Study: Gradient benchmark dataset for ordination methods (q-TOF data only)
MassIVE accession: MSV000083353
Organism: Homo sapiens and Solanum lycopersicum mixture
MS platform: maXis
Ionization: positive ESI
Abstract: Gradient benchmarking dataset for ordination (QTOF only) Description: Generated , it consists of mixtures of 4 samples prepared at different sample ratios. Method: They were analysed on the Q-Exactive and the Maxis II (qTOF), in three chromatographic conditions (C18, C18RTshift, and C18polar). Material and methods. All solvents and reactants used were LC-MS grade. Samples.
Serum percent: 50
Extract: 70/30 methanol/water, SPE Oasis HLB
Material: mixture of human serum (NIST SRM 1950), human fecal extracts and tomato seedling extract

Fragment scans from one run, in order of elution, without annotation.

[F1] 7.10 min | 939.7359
641.4929:8 640.4893:38 639.4861:100 376.2438:2 375.2412:11 359.2359:1 358.2340:8 357.2303:45 340.2229:3 339.2199:16

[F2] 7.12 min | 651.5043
614.4332:1 355.1914:2 353.2552:2 352.2536:22 351.2498:100 337.1830:1 324.2587:2 323.2549:13

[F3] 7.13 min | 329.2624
149.1311:10 135.1160:22 121.0999:23 109.0989:62 107.0850:24 95.0832:100 93.0691:28 91.0535:20 81.0684:14 79.0524:17

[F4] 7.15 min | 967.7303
669.4863:9 668.4855:35 667.4817:100 640.4880:11 639.4854:31 376.2469:3 375.2422:13 358.2349:9 357.2307:48 339.2185:13

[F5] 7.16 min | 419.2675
359.2545:18 339.2194:32 317.2411:25 204.0666:18 177.0889:19 165.0906:37 149.0970:27 137.0589:100 125.0171:20 93.0681:15

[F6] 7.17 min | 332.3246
241.2708:21 240.2686:100 133.0989:6 131.0840:5 121.1008:5 119.0842:11 107.0841:5 105.0655:5 93.0701:5 91.0523:53

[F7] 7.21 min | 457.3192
455.3234:35 321.2745:53 295.1891:17 271.2014:32 199.1474:17 181.0195:15 165.0912:100 135.1144:17 121.1021:20 109.1003:24

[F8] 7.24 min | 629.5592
297.2774:48 279.2681:53 262.2617:36 261.2569:100 149.1311:39 137.1304:34 135.1145:88 121.0995:86 109.1005:59 95.0840:69

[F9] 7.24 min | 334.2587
332.3297:48 313.2045:7 295.1927:25 241.2730:32 240.2681:100 121.0977:9 119.0811:9 98.9718:12 95.0862:9 91.0531:53

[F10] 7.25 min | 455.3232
453.2937:36 317.1747:30 283.2427:32 271.2084:31 217.1609:39 165.0926:40 161.1333:29 149.0961:31 137.0551:28 115.0349:100

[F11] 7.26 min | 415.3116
339.2187:5 271.2151:6 217.1199:6 207.1017:14 191.1046:6 189.0874:9 177.0892:11 163.0751:6 138.0622:5 137.0584:100

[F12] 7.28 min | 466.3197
464.3135:7 463.3045:13 392.2931:4 313.3317:6 312.3266:23 295.3161:19 294.3133:100 223.0920:4 165.0913:10 155.0106:3

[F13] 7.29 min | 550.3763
548.0485:2 532.3706:3 373.2236:2 258.1108:5 186.0788:2 185.0751:6 184.0730:100 181.0253:1 125.0000:3 104.1051:18

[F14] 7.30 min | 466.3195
448.3213:5 392.2901:4 313.3261:4 312.3240:22 296.3214:2 295.3174:25 294.3145:100 165.0912:2 155.0095:6 98.9829:2

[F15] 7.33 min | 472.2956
372.2490:7 354.2448:4 220.0602:6 197.0608:8 196.0590:100 179.0519:6 178.0491:47 160.0389:9 153.0405:5 134.0607:8

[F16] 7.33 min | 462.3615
444.3631:5 427.3487:3 426.3470:6 294.3146:4 205.1220:12 203.1081:3 166.0956:12 165.0907:100 164.0830:6 137.0968:4

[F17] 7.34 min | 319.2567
165.0904:12 145.1012:12 131.0854:8 117.0684:10 114.0609:9 113.0581:100 105.0682:10 95.0474:40 93.0682:9 91.0513:10

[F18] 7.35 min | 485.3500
483.3436:10 333.2096:7 322.2760:20 321.2758:100 188.0685:12 187.0678:6 159.0936:9 146.0592:6 145.0821:9 144.0812:20

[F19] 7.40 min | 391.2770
205.1214:5 191.1051:19 178.0904:6 177.0897:71 165.0900:38 163.0739:15 138.0625:11 137.0946:5 137.0588:100 109.0645:7

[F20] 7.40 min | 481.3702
350.3039:5 203.1157:14 185.1096:3 174.0906:9 165.0889:6 156.0783:7 145.0815:12 144.0800:100 144.0523:3 132.0802:3

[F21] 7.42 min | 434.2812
416.2788:8 263.2363:8 253.2519:11 199.1083:7 154.0495:27 141.1261:15 137.0390:12 136.0380:100 108.0436:6 97.0991:7

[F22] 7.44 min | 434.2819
416.2753:7 276.1581:6 154.0485:32 141.1261:14 137.0410:8 136.0379:100 123.1163:10 109.0999:7 108.0426:9 95.0835:9

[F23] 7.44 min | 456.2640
439.2631:26 438.2619:100 437.3165:4 225.1572:3 209.0775:3 179.0726:3 165.0869:5 136.0367:4 123.1144:4 96.0886:4

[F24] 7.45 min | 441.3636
215.1780:33 203.1786:58 189.1643:32 177.1638:35 165.0912:100 163.1485:39 161.1301:56 149.1313:34 133.1009:44 95.0838:35

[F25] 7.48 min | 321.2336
159.1160:34 147.1165:34 145.1004:55 133.0998:37 131.0846:43 121.0995:38 119.0850:43 113.0586:100 105.0685:56 95.0468:35

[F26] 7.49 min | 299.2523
235.2416:27 141.1251:59 133.0995:61 123.1121:36 119.0834:36 109.0996:100 107.0832:48 105.0669:31 95.0839:83 91.0528:29

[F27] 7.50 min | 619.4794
558.0159:2 540.0069:8 477.9897:3 475.9944:2 455.9875:1 415.9722:1 393.9712:2 323.2458:2 322.2429:20 321.2393:100

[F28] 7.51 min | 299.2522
161.1296:28 141.1262:73 133.0992:49 123.1153:89 119.0846:37 109.1003:99 107.0843:70 105.0678:41 95.0842:100 81.0690:61

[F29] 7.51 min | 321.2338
147.1175:34 135.1150:32 133.1009:27 121.0998:30 119.0826:26 117.0681:34 113.0596:100 109.1007:36 95.0844:25 95.0478:47

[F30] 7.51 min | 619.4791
558.0172:1 540.0071:4 477.9906:2 323.2460:2 322.2429:20 321.2397:100
